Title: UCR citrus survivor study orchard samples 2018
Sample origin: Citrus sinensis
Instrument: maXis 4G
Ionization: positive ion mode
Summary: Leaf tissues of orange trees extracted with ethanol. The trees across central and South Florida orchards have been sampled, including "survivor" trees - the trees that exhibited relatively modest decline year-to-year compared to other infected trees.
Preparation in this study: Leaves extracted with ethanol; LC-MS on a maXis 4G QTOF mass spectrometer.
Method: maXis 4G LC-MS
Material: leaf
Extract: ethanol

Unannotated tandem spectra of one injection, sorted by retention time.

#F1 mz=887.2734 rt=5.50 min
m/z,intensity
455.1311,1000
425.0837,307
456.1435,197
457.1408,138
86.0982,115
426.0947,82
158.1069,78
250.9486,78
494.1657,78
455.2150,73
509.0136,70
400.0660,68
180.8878,67
283.1088,65
455.2686,64
491.1674,64
207.0699,62
424.2212,62

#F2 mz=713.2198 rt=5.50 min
m/z,intensity
455.1287,1000
456.1277,378
425.0810,295
440.1022,177
355.1578,162
385.1528,112
229.1463,110
394.3123,108
419.6860,101
164.9288,95
303.0170,93
471.1641,93
536.1068,93
450.2960,89
120.0783,87
369.1041,87
254.0709,86
413.1395,84

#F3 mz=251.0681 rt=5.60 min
m/z,intensity
251.0669,1000
124.0151,93
206.0844,93
193.0483,81
131.9902,75
191.1435,75
202.9615,71
210.0713,71
211.0642,70
193.0832,66
195.0636,66
209.0344,64
169.1275,54
187.0298,54
205.9848,52
246.1065,46
157.0992,44
182.0107,42

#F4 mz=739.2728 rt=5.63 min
m/z,intensity
395.1104,1000
367.1518,379
365.0632,321
396.1152,230
380.0846,122
215.0318,97
368.1545,86
366.0652,63
397.1148,37

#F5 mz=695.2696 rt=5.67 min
m/z,intensity
323.1474,1000
395.1108,526
324.1497,187
396.1163,168
365.0611,136
380.0846,95
367.1520,65
355.1513,48
366.0653,36

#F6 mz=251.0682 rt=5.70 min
m/z,intensity
251.0688,1000
182.0457,162
209.0761,162
203.0620,136
144.0430,117
155.0703,102
165.0259,102
239.1083,102
126.0355,92
144.0004,92
212.0740,79
112.9944,76
160.9968,73
215.1304,70
81.0300,63
136.0825,57
159.0275,51
175.1031,41

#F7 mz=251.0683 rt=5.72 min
m/z,intensity
251.0679,1000
213.1183,98
176.9872,96
108.9921,83
195.0740,69
152.9686,65
205.0456,65
149.0244,61
107.0829,59
115.9990,57
134.9751,53
225.0275,51
145.0976,49
181.0936,35

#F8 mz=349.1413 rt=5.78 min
m/z,intensity
349.1441,1000
135.1179,152
205.0564,144
228.0965,133
347.1801,125
290.0847,117
176.0456,101
95.0862,99
233.1012,99
313.1420,99
83.0482,96
119.0525,96
119.0863,93
292.1297,93
140.9191,91
163.0306,91
187.0970,91
239.0488,91

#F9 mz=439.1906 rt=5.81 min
m/z,intensity
439.1923,1000
358.1613,442
358.6680,108
228.0576,87
317.1795,59
131.0030,57
158.9939,57
293.0551,53
437.1915,49
277.1386,43
156.0401,38
359.1690,36
81.0700,32
219.0510,29
437.2320,29
221.0798,29
237.0607,28
360.1725,28

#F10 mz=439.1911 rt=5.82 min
m/z,intensity
439.1895,1000
358.1643,652
156.0399,285
228.0588,223
358.6599,212
277.1425,167
108.0222,147
339.0997,143
437.2254,131
133.0504,116
131.0049,111
210.0526,111
147.0318,100
260.1109,98
302.9586,98
437.3091,98
165.0376,87
191.0232,85

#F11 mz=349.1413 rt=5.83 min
m/z,intensity
349.1444,1000
308.1645,147
324.1288,102
163.0368,92
331.1172,77
315.1063,72
325.0918,69
221.1186,60
285.0402,55
247.0278,52
282.0849,52
318.0875,52
339.0268,52
248.0534,50
285.0893,50
341.0887,50
346.3930,50
203.0988,48

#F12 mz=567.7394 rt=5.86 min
m/z,intensity
567.7396,1000
130.0636,366
323.1487,213
503.2141,54
163.1479,44
241.1464,41
281.0744,40
243.0982,37
131.0653,36
262.9648,36
504.2156,34
115.0550,31
565.1605,31
327.1622,30
488.7070,30
130.0894,29
285.0960,29
365.0895,29

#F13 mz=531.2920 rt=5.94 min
m/z,intensity
531.2949,1000
367.2431,326
259.0947,93
368.2466,80
285.0437,41
529.2654,40
511.2656,38
419.1049,36
177.0527,33
367.1755,33
425.0975,31
432.0514,31
477.1843,31
229.0829,30
269.0746,29
344.7895,28
325.0590,28
140.0421,27

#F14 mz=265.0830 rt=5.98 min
m/z,intensity
265.0808,1000
236.0929,209
182.0778,205
134.0616,198
177.0556,191
228.1352,183
141.0195,155
160.9934,140
226.0270,140
169.0507,126
241.0578,122
263.1641,122
128.9547,119
188.0824,119
218.0739,119
135.1162,115
219.1331,115
157.0773,104

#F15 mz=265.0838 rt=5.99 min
m/z,intensity
265.0873,1000
245.0917,161
177.0408,149
235.0233,144
207.0695,112
252.0613,109
207.1011,106
211.0738,106
132.0532,103
235.0857,103
219.1829,98
235.0623,95
159.0318,92
169.0511,86
167.0743,72
189.0444,72
195.0701,72
218.0726,69

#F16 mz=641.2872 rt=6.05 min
m/z,intensity
434.1871,1000
434.6887,651
437.1924,545
639.2594,512
435.1881,328
135.0802,305
411.1049,284
335.2534,279
323.1555,256
119.0835,248
286.9874,233
412.1126,217
233.0796,181
434.0772,168
175.0405,163
367.1478,158
453.1514,147
204.0151,145

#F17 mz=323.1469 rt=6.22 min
m/z,intensity
323.1472,1000
281.0773,149
239.0697,63
282.0770,46
299.0929,26
185.0577,21
300.0921,20
229.0486,20
297.1142,20
203.0336,19
290.0788,18
271.0978,18
284.0722,17
143.0850,16
207.0801,15
255.0724,15
321.3056,14
158.0704,14

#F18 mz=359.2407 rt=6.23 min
m/z,intensity
359.2413,1000
230.0929,199
123.1195,178
325.2630,160
306.0961,136
318.9814,131
224.0466,113
311.0713,113
115.0248,107
268.1483,105
328.9272,105
90.0449,99
247.1193,94
172.1321,92
259.1646,92
159.0274,89
176.0394,89
185.0624,89

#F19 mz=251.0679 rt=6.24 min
m/z,intensity
251.0671,1000
218.0177,98
187.1441,90
81.0679,86
121.1041,82
245.1222,82
121.0332,75
221.0437,69
237.0528,59
190.1194,51
214.9041,51
80.0238,47
227.0274,45
110.1050,43
195.0651,43
188.0330,39

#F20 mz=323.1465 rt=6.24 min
m/z,intensity
323.1467,1000
281.0791,163
299.0910,60
227.0670,47
321.1613,24
282.0881,22
300.0948,22
221.0301,21
197.0992,18
269.1162,17
303.0489,16
128.0601,16
297.1108,16
321.2364,15
237.1096,14
219.1792,14
290.0831,14
205.0520,13

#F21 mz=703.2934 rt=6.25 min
m/z,intensity
703.2968,1000
497.1809,278
371.1127,215
498.1808,143
658.2664,137
389.1252,136
657.2560,114
441.1140,106
499.1801,101
442.1181,100
659.2702,98
483.1601,84
700.3589,77
482.1548,71
685.2872,64
341.0619,58
484.1705,54
660.2573,53

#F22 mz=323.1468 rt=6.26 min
m/z,intensity
323.1484,1000
281.0788,154
211.0776,34
297.1045,31
285.1114,24
203.0293,20
306.7025,20
300.1002,20
241.0459,19
253.0842,19
321.1433,19
299.0796,16
253.0541,15
153.0413,15
235.2047,14
213.0974,14
183.0855,13
140.0796,13

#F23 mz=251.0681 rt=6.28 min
m/z,intensity
251.0657,1000
195.0666,117
227.9877,115
121.0285,95
96.9114,76
154.9817,74
221.0838,74
209.0779,64
238.0816,62
131.9490,60
147.1166,57
237.1195,45
195.0990,41

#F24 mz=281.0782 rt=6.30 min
m/z,intensity
133.0639,1000
229.1554,840
177.0554,820
224.0778,820
235.0088,760
265.0681,720
151.0633,680
278.8911,660
117.0922,640
132.9945,640
197.0575,620
76.9259,560
237.1865,540
279.1169,540
248.0958,500
116.0030,440
200.9767,440
170.0368,420

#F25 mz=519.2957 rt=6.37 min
m/z,intensity
177.0544,1000
325.2395,454
519.2939,345
184.0729,309
145.0276,239
195.0668,228
95.0852,139
259.0964,135
265.0821,130
326.2491,123
289.2165,117
119.0830,110
251.2032,106
178.0564,74
335.2552,68
215.1799,67
251.0917,66
233.1847,61

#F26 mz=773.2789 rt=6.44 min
m/z,intensity
773.2776,1000
441.1156,112
185.0211,88
621.1702,75
743.2263,64
419.1334,55
442.1147,55
411.0664,53
154.1317,53
263.0554,49
620.1553,48
591.1008,39
440.1096,39
165.0522,38
337.1378,33
426.0838,33
153.1252,31
389.0830,30

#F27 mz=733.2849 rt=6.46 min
m/z,intensity
419.1320,1000
389.0857,281
135.1183,279
420.1392,206
281.0782,179
421.1483,152
151.0769,135
163.0406,130
339.0831,126
410.2092,106
403.1971,99
437.1940,89
93.0665,85
391.0925,82
107.0863,80
338.1210,80
473.1201,78
361.0893,77

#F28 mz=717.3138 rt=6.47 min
m/z,intensity
717.3091,1000
497.1785,579
483.1656,335
673.2787,317
672.2741,268
498.1907,266
469.1449,235
499.1823,214
484.1663,210
671.2761,171
485.1656,164
482.1624,140
699.2997,132
423.2059,130
644.2467,130
600.2449,127
500.1850,125
547.2282,112

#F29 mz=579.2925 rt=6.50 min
m/z,intensity
349.1389,1000
155.0110,606
337.2745,330
350.1434,239
561.2756,222
323.1498,212
240.0632,203
337.1410,182
317.0630,164
225.0401,158
109.1008,137
267.0964,135
263.2374,129
245.2220,122
321.0989,118
161.1303,108
271.0562,108
245.2411,100

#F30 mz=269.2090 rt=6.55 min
m/z,intensity
269.2090,1000
163.0759,23
149.0944,15
251.2025,15
250.1038,11
142.0686,11
248.0771,10
267.1163,10
158.1780,10
245.0941,10
111.1147,10
154.0793,9
259.0883,9
149.0563,9
183.1700,9
211.0729,9
217.2014,9
181.1220,8

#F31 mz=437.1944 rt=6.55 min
m/z,intensity
437.1962,1000
435.1805,153
213.0898,34
293.1350,31
379.2005,31
383.0811,31
419.1497,30
361.1665,29
155.0116,28
395.1297,28
177.1112,26
414.0178,26
227.1316,26
377.2353,26
404.1263,26
125.0155,25
403.1914,24
227.9355,23

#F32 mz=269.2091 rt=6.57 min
m/z,intensity
269.2089,1000
181.1231,25
209.1126,25
236.0883,24
185.0124,24
158.1870,21
183.0767,20
233.0917,19
135.0773,18
214.0714,17
164.0788,17
194.1100,16
145.0621,16
266.0691,16
163.0727,15
178.0723,15
245.0915,15
133.0646,15

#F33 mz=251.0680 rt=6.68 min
m/z,intensity
251.0689,1000
230.1011,164
105.0703,148
177.0489,138
119.0899,113
173.0226,110
170.0145,104
189.1618,97
221.0784,97
121.0945,94
190.0413,94
159.0006,88
185.0488,76
195.0639,47
238.0849,35

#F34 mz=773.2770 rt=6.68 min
m/z,intensity
773.2783,1000
441.1128,146
423.1837,81
185.0192,75
426.0932,71
337.1360,69
411.0638,67
153.1271,67
621.1526,50
440.1162,39
545.1592,37
444.1034,34
412.0710,33
401.1241,33
458.1326,30
622.1709,30
473.2074,27
497.1311,27

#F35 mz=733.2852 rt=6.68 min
m/z,intensity
401.1236,1000
377.1354,304
419.1284,302
402.1266,245
371.0771,171
135.1159,154
420.1297,111
165.0552,95
389.0831,81
404.1082,81
372.0784,76
312.0904,60
136.1172,55
229.0952,53
378.1370,51
473.1940,50
281.0742,48
403.1895,48

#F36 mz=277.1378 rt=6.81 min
m/z,intensity
277.1383,1000
156.0371,496
131.0016,238
149.0119,100
167.0225,70
147.0308,68
98.9759,52
191.0257,50
177.0094,46
95.0821,44
203.0203,42
261.2228,40
97.0259,38
134.0222,31
140.9851,30
83.0861,29
222.1224,28
81.0670,26

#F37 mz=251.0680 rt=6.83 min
m/z,intensity
251.0706,1000
93.0701,152
166.0470,114
236.0746,107
212.0021,99
228.1174,99
231.1452,99
111.0787,96
161.1361,91
115.9928,86
84.9950,84
161.0644,84
97.0649,81
138.0972,81
219.0144,74
179.0186,69
197.0477,69
231.2048,58

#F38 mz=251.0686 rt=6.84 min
m/z,intensity
251.0688,1000
195.0699,196
121.0974,192
215.1827,174
153.0560,149
229.0116,142
100.9422,128
105.0673,128
145.0151,128
218.9942,128
108.0861,125
173.1339,121
177.0553,117
245.1132,114
243.0585,100
151.1501,96
196.0682,96
249.1766,96

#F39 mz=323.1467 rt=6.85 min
m/z,intensity
323.1477,1000
281.0786,179
321.2093,79
241.0499,66
243.0657,56
209.1324,47
299.0873,45
285.1105,31
282.0869,29
255.0655,29
290.0830,26
155.0839,25
321.1705,24
173.0974,22
265.0836,20
297.0970,20
245.1178,19
302.1354,19

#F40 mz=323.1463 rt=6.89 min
m/z,intensity
323.1466,1000
281.0783,184
300.0887,75
321.1675,69
321.2038,65
241.0478,64
272.0607,48
239.0780,48
282.0811,47
213.0628,45
199.0759,43
255.0617,40
299.0949,36
277.1789,35
165.0716,32
169.0656,32
253.0897,32
95.0846,30

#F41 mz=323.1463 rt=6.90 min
m/z,intensity
323.1461,1000
281.0793,333
282.0831,63
321.1599,61
299.0909,56
253.0840,55
239.0689,51
321.1948,48
195.0793,45
290.0708,41
321.2437,37
297.1059,33
211.0750,31
95.0508,30
163.1192,28
243.0648,27
285.1123,27
285.0490,26

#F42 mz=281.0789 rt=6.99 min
m/z,intensity
281.0764,1000
272.0840,163
169.0655,160
258.0842,152
215.1294,148
149.1315,136
230.0881,132
121.1021,128
210.0664,128
211.0772,128
228.9842,128
173.0584,125
186.8989,117
203.0316,117
109.1022,113
175.0419,113
206.9344,113
246.9536,113

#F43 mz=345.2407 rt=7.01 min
m/z,intensity
125.0585,1000
243.1706,896
343.2278,699
345.2455,563
311.0657,239
81.0305,216
308.1042,189
242.0622,170
197.1361,162
204.1071,154
266.1435,154
323.0915,154
135.1161,147
156.0334,147
141.9911,143
343.0464,143
161.1367,139
165.0674,139

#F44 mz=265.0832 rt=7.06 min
m/z,intensity
265.0856,1000
118.0387,242
262.2691,186
241.0576,177
159.0844,172
195.0439,172
218.0246,172
200.1042,167
229.0851,167
191.1929,163
107.0692,158
237.1028,158
98.9829,153
171.1190,130
225.1060,121
183.0522,116
113.0623,107
212.1032,107

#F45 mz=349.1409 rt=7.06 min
m/z,intensity
349.1441,1000
175.0314,119
97.0280,65
259.0464,62
135.1176,61
165.0881,54
328.0916,52
259.0989,51
312.1198,51
345.2116,51
259.0018,50
269.0593,50
179.0992,48
265.0802,48
311.0634,48
327.0515,48
156.8197,47
325.1213,47

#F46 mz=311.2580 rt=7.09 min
m/z,intensity
311.2611,1000
275.0799,530
223.1142,311
93.0710,292
136.0773,271
83.0835,265
95.0858,258
257.0477,245
276.0784,245
144.0533,232
151.1088,232
229.0872,232
164.1828,225
179.0741,225
84.9576,219
246.9082,219
207.0979,212
210.1949,212

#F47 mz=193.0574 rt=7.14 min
m/z,intensity
161.0346,1000
135.0451,523
134.0188,477
193.0567,470
124.0351,456
179.0493,443
160.0466,383
183.0778,329
129.0687,295
152.0327,282
182.0691,255
187.0677,255
146.9595,242
170.0377,242
141.0056,235
168.1030,215
107.0855,201
190.0677,201

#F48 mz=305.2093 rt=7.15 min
m/z,intensity
305.2103,1000
90.0296,104
99.1149,98
129.0387,98
95.0890,87
151.1142,87
274.0702,86
290.0884,86
133.0073,82
209.0328,82
89.0613,75
294.1122,75
262.0644,73
257.0396,71
200.1552,69
274.0480,69
211.0745,66
255.0326,66

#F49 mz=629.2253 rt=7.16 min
m/z,intensity
629.2228,1000
569.1998,681
570.2067,404
541.2085,262
441.1933,257
305.2077,251
442.2024,213
571.2119,193
439.1446,179
514.2161,168
513.2218,160
573.2341,155
467.1683,140
469.1902,130
343.2509,102
364.1674,98
611.4520,94
485.1771,92

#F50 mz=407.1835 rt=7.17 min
m/z,intensity
407.1859,1000
266.0737,132
181.0870,117
254.0917,117
405.1181,104
259.0972,98
405.2530,90
119.0869,87
384.1174,84
229.0861,81
195.0557,80
267.1460,80
296.1450,74
280.1268,68
190.1336,64
387.0980,62
394.1263,61
300.1153,58

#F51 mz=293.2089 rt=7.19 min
m/z,intensity
251.0673,1000
293.2083,696
252.0752,166
273.0748,106
291.1926,85
167.0385,71
97.1010,69
147.0755,68
177.1212,61
243.0639,61
290.1111,60
179.0649,58
264.0695,58
155.0464,56
269.0856,56
131.0470,55
243.1003,53
285.0449,53

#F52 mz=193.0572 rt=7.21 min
m/z,intensity
143.0258,1000
170.0435,912
193.0558,463
179.0483,442
152.0317,347
86.0955,320
112.1479,265
151.0055,259
161.0343,231
129.0711,224
182.0497,224
89.9597,218
109.1015,218
103.9422,204
134.0211,204
135.0122,204
138.0312,197
171.0307,190

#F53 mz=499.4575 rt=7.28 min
m/z,intensity
499.4567,1000
337.3629,379
496.4703,270
263.3073,199
497.4730,185
184.1213,159
91.0625,130
81.0904,114
97.0530,104
85.0506,99
104.1352,99
338.3692,88
95.1096,72
481.4442,70
109.0582,69
147.1547,55
245.2913,55
183.1128,55

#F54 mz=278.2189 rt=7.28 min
m/z,intensity
278.2186,1000
156.0771,489
131.0360,205
149.0523,92
191.0719,82
81.0915,67
147.0701,60
157.0770,39
109.1302,37
207.0687,36
95.1081,36
266.1374,36
177.0510,34
112.0590,32
97.0545,32
119.0500,29
165.0846,28
233.0977,27

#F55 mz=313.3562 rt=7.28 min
m/z,intensity
313.3576,1000
109.1275,243
163.0783,155
83.1070,133
247.1578,129
107.1106,123
256.1732,120
305.1865,110
289.2465,99
298.1728,95
257.2079,86
129.1072,84
250.2914,84
95.1108,82
167.1520,82
257.3248,82
159.0846,80
235.1087,80

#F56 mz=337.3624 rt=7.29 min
m/z,intensity
335.3471,1000
337.3615,940
95.1106,432
109.1297,180
93.0946,173
79.0755,157
149.1703,143
278.2216,117
121.1352,99
139.1509,88
315.1851,69
191.0478,68
178.9147,59
83.1083,58
107.1107,55
277.1413,55
135.1549,54
119.1146,51

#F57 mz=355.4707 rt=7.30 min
m/z,intensity
133.1719,1000
121.1619,870
81.1120,786
147.1955,504
337.4013,504
337.0503,382
99.1342,313
243.1839,313
330.3146,313
297.0712,305
349.2407,305
138.1708,298
339.3598,298
123.1048,290
163.1626,290
173.0394,290
128.1479,282
229.1362,252

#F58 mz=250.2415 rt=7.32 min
m/z,intensity
183.0699,1000
118.9837,904
137.0022,897
219.1105,806
165.0495,751
201.0888,660
81.1127,488
155.0214,402
250.2421,309
211.0759,299
93.1195,218
247.1202,218
107.1419,206
191.0649,206
193.0570,196
121.1627,177
229.1006,170
173.0430,151

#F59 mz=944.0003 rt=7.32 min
m/z,intensity
483.5013,1000
149.0755,222
484.5068,211
485.5089,37

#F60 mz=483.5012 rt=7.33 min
m/z,intensity
483.5017,1000
149.0756,318
357.4270,51
93.1170,42
81.1131,39
167.0960,29
223.1512,25
79.0956,21
259.2365,18
145.1769,14
121.1639,14
107.1415,11
177.0860,11
150.0825,11
358.4376,10

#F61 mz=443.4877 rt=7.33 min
m/z,intensity
183.1380,1000
155.0932,540
335.2996,139
99.0366,95
123.1457,62
81.1097,59
321.3163,58
127.0799,54
443.4835,54
379.2475,53
441.3421,52
140.1420,50
137.0766,49
251.1973,48
184.1438,46
420.2608,45
302.2577,42
214.1717,41

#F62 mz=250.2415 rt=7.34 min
m/z,intensity
155.0225,1000
137.0020,898
183.0686,776
118.9828,754
201.0895,626
219.1095,530
107.1405,334
165.0487,305
81.1123,277
250.2387,274
191.0619,261
95.1337,240
193.0593,237
93.1195,220
239.1199,198
173.0432,192
117.1322,142
236.2154,139

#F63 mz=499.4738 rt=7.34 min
m/z,intensity
499.4742,1000
317.3451,231
471.4277,177
165.0489,149
335.3629,135
183.0681,99
137.0007,91
472.4351,84
201.0890,82
425.4007,76
243.2281,61
155.0225,59
229.2040,54
184.1715,52
239.1272,47
219.1069,43
496.6015,43
318.3427,40

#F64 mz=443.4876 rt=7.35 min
m/z,intensity
183.1376,1000
155.0925,683
99.0348,184
229.2100,99
201.1626,92
121.1621,66
439.5138,63
443.4898,57
441.4843,55
164.1682,51
441.3469,51
205.8074,47
184.1406,40
273.1940,40
278.9519,40
107.1405,38
149.0714,38
192.7824,38

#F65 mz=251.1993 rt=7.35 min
m/z,intensity
137.0019,1000
165.0470,814
155.0230,625
81.1121,477
201.0885,443
95.1341,433
251.1972,367
183.0691,351
118.9830,319
173.0446,310
93.1200,296
219.1087,292
247.1191,233
121.1606,202
229.0983,147
133.1676,142
239.1201,135
200.1496,127

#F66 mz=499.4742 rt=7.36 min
m/z,intensity
499.4745,1000
317.3457,546
335.3624,325
165.0480,245
183.0678,229
201.0864,173
336.3724,140
137.0034,123
118.9821,99
471.4415,97
472.4317,92
239.1220,91
425.3964,75
453.4171,72
268.2446,69
349.3439,61
219.1119,60
229.1663,49

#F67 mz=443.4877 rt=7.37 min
m/z,intensity
183.1376,1000
155.0918,235
99.0363,177
443.4859,52
184.1433,50
127.0832,46

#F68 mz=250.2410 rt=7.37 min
m/z,intensity
137.0021,1000
165.0479,552
173.0426,505
118.9826,406
183.0698,376
219.1120,318
81.1122,314
155.0224,297
229.1002,232
201.0888,229
250.2374,185
121.1618,166
191.0598,152
211.0803,132
219.1894,115
79.0948,110
119.1449,110
247.1175,106

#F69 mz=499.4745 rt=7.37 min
m/z,intensity
499.4735,1000
317.3441,522
335.3675,436
201.0904,423
137.0023,406
165.0491,382
183.0698,324
118.9835,184
239.1231,166
471.4261,153
481.4490,143
373.3957,125
257.1473,124
243.2249,94
221.1043,93
333.3542,93
425.3955,93
261.2793,83

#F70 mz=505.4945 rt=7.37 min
m/z,intensity
505.4934,1000
171.0673,189
281.2257,137
263.1656,73
265.2157,73
265.2358,72
215.1018,69
125.0024,61
217.0975,59
259.2339,50
323.3661,48
245.1418,34
335.3652,34
197.0756,33
260.2368,32
142.1346,31
317.3411,30
459.4142,29

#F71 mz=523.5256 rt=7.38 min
m/z,intensity
523.5217,1000
265.2214,301
184.1690,142
281.2289,108
293.3584,95
245.2442,76
521.5724,66
380.2810,49
315.2696,46
229.1980,45
266.2280,45
295.3001,39
454.4257,38
242.2141,37
467.4219,37
202.1192,36
251.2018,35
155.0820,34

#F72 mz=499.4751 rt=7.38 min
m/z,intensity
499.4746,1000
317.3424,220
165.0492,186
335.3621,183
471.4246,147
183.0665,139
318.3489,73
201.0913,65
239.1229,54
257.1390,52
336.3670,51
137.0016,51
481.4557,48
219.1064,43
453.4077,42
251.1998,41
457.4396,40
155.0236,36

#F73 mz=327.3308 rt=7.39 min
m/z,intensity
327.3322,1000
271.2377,233
239.1954,214
285.2617,168
297.2665,123
241.1747,101
255.2022,91
259.2323,88
253.2188,69
256.2077,54
217.1674,52
240.2008,45
211.1866,42
286.2633,42
203.1371,39
157.1456,37
212.1862,37
297.3018,35

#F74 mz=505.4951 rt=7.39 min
m/z,intensity
505.4965,1000
281.2246,254
265.2225,238
251.2003,203
171.0688,184
245.1427,184
259.2347,156
299.2479,122
125.0031,120
229.2066,112
503.4772,94
189.1526,81
243.2381,68
227.1271,65
199.0800,57
235.1205,56
227.2346,52
351.9678,50
